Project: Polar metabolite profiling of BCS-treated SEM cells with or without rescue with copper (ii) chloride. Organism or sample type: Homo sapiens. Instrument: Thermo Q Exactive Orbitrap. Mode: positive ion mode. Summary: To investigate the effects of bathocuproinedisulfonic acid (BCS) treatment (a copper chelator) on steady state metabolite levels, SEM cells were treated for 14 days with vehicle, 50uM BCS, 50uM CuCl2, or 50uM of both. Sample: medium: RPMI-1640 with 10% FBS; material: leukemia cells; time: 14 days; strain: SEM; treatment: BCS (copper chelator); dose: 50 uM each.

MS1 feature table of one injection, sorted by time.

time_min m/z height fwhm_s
9.21 462.361 1.2e5 13
9.21 152.016 1.2e5 73
9.21 107.070 9.6e4 21
9.21 457.303 8.7e4 30
9.21 286.248 8.4e4 22
9.21 136.105 7.4e4 27
9.21 235.154 7.3e4 13
9.24 686.092 4.1e5 10
9.24 169.134 9.3e4 22
9.24 203.055 8.5e4 21
9.24 173.081 6.6e4 18
9.26 190.119 1.9e5 12
9.26 281.139 1.4e5 149
9.26 235.634 1.4e5 12
9.26 272.172 1.4e5 25
9.26 129.147 1.3e5 58
9.26 435.218 1.1e5 51
9.26 389.177 9.9e4 9
9.26 169.086 9.9e4 73
9.26 215.074 9.8e4 39
9.26 210.101 9.6e4 15
9.26 428.383 9.3e4 42
9.26 194.102 8.9e4 13
9.26 809.516 8.4e4 12
9.26 445.176 6.9e4 15
9.29 74.023 1.8e5 19
9.29 173.092 1.3e5 7
9.29 176.092 1.2e5 42
9.29 302.243 1.1e5 77
9.29 457.129 1.0e5 7
9.31 285.069 4.3e5 12
9.31 188.103 2.8e5 27
9.31 247.093 2.2e5 10
9.31 287.083 1.3e5 10
9.31 266.063 1.2e5 36
9.31 183.102 1.1e5 40
9.31 254.087 9.5e4 15
9.31 183.077 9.1e4 40
9.31 227.066 8.4e4 9
9.31 130.123 8.2e4 19
9.31 192.998 7.9e4 10
9.34 116.034 8.2e5 12
9.34 177.025 5.4e5 15
9.34 177.160 5.1e5 65
9.34 171.017 2.7e5 13
9.34 449.336 1.8e5 318
9.34 134.058 1.7e5 13
9.34 211.038 1.4e5 10
9.34 166.071 1.2e5 21
9.34 157.061 1.1e5 13
9.34 168.113 1.0e5 21
9.34 259.092 9.2e4 15
9.34 309.065 8.1e4 6
9.34 280.101 8.0e4 19
9.34 176.103 6.6e4 7
9.36 473.118 2.3e5 10
9.36 222.061 1.2e5 15
9.36 227.183 1.0e5 21
9.36 339.102 9.1e4 19
9.36 196.057 7.6e4 7
9.36 139.050 7.4e4 12
9.39 263.074 4.7e5 10
9.39 233.077 4.1e5 12
9.39 347.071 3.2e5 18
9.39 361.170 1.1e5 12
9.39 153.066 1.1e5 30
9.39 294.082 9.3e4 18
9.39 321.078 8.8e4 9
9.39 259.042 7.6e4 15
9.39 279.093 7.1e4 6
9.39 303.082 6.9e4 12
9.41 172.060 2.2e5 12
9.41 146.045 1.7e5 22
9.41 199.071 1.4e5 15
9.41 262.103 1.4e5 25
9.41 238.091 1.0e5 19
9.41 247.045 1.0e5 7
9.41 246.108 8.0e4 24
9.41 276.071 7.0e4 15
9.44 86.060 6.6e5 13
9.44 87.044 6.0e5 12
9.44 212.053 4.0e5 9
9.44 477.367 1.0e5 62
9.44 208.081 9.0e4 25
9.44 136.076 6.9e4 6
9.46 257.077 1.5e5 24
9.46 119.090 1.2e5 37
9.46 278.124 9.6e4 16
9.49 537.042 5.2e5 18
9.49 361.182 4.8e5 12
9.49 101.060 4.6e5 13
9.49 245.077 4.6e5 22
9.49 100.076 2.1e5 16
9.49 209.154 1.1e5 74
9.49 304.113 1.0e5 7
9.49 175.071 1.0e5 7
9.49 172.024 1.0e5 49
9.49 94.065 9.0e4 15
9.49 185.092 7.7e4 13
9.49 312.126 6.7e4 27
9.51 666.129 4.0e5 13
9.51 256.093 2.5e5 13
9.51 371.040 2.1e5 18
9.51 559.020 1.1e5 10
9.51 111.055 1.0e5 76
9.51 187.108 9.8e4 13
9.51 235.154 9.0e4 16
9.51 203.066 7.0e4 9
9.51 211.071 6.8e4 6
9.51 145.061 6.8e4 13
9.53 192.024 7.9e5 10
9.53 274.103 7.3e5 16
9.53 229.082 7.0e5 12
9.53 267.097 5.0e5 9
9.53 227.114 4.0e5 12
9.53 120.044 2.7e5 12
9.53 210.097 1.7e5 10
9.53 495.074 1.3e5 7
9.53 234.097 1.2e5 19
9.53 232.081 1.2e5 27
9.53 145.097 1.2e5 13
9.53 361.058 1.1e5 6
9.53 188.128 1.1e5 22
9.53 289.053 1.0e5 13
9.53 207.998 1.0e5 10
9.53 377.048 8.8e4 15
9.53 289.079 8.0e4 7
9.53 388.340 7.3e4 18
9.56 317.082 6.7e5 12
9.56 226.038 4.9e5 13
9.56 153.071 4.0e5 10
9.56 89.055 3.9e5 10
9.56 88.039 3.4e5 10
9.56 85.028 2.8e5 12
9.56 490.176 2.2e5 7
9.56 244.165 1.8e5 31
9.56 80.049 1.7e5 30
9.56 307.113 1.6e5 10
9.56 186.016 1.5e5 7
9.56 358.071 1.3e5 12
9.56 115.075 1.3e5 21
9.56 370.002 1.3e5 7
9.56 73.065 1.2e5 116
9.56 245.113 1.2e5 10
9.56 241.155 1.1e5 25
9.56 161.056 1.0e5 22
9.56 358.123 8.5e4 12
9.56 169.122 7.3e4 13
9.58 100.087 5.9e5 15
9.58 295.112 4.3e5 10
9.58 232.093 3.7e5 10
9.58 107.065 2.8e5 10
9.58 79.043 2.6e5 12
9.58 351.032 2.3e5 9
9.58 333.059 2.3e5 10
9.58 150.076 2.2e5 7
9.58 365.104 2.2e5 15
9.58 339.063 1.9e5 10
9.58 147.189 1.9e5 10
9.58 335.081 1.9e5 37
9.58 148.938 1.9e5 7
9.58 248.124 1.7e5 15
9.58 297.134 1.7e5 43
9.58 227.102 1.6e5 21
9.58 152.032 1.5e5 9
9.58 135.060 1.5e5 9
9.58 260.026 1.4e5 7
9.58 180.087 1.3e5 12
9.58 141.091 1.3e5 25
9.58 124.039 1.2e5 46
9.58 213.094 1.2e5 9
9.58 111.117 7.4e4 31
9.61 234.077 4.7e5 30
9.61 178.024 2.3e5 6
9.61 359.147 1.7e5 9
9.61 337.134 1.6e5 6
9.61 211.169 1.6e5 49
9.61 89.060 1.5e5 701
9.61 195.003 1.4e5 9
9.61 145.986 1.1e5 15
9.61 204.044 1.0e5 61
9.61 121.086 7.7e4 12
9.63 353.107 3.5e5 9
9.63 250.051 2.7e5 19
9.63 375.089 2.0e5 9
9.63 194.085 1.9e5 15
9.63 120.056 1.6e5 157
9.63 237.169 1.4e5 83
9.63 148.081 1.2e5 10
9.63 280.162 1.2e5 67
9.63 79.021 1.2e5 25
9.63 287.221 1.0e5 67
9.63 123.092 1.0e5 36
9.63 137.096 8.2e4 43
9.63 123.117 7.7e4 21
9.66 399.127 6.6e5 7
9.66 421.109 3.0e5 7
9.66 129.139 2.4e5 40
9.66 198.053 2.4e5 10
9.66 184.050 2.2e5 12
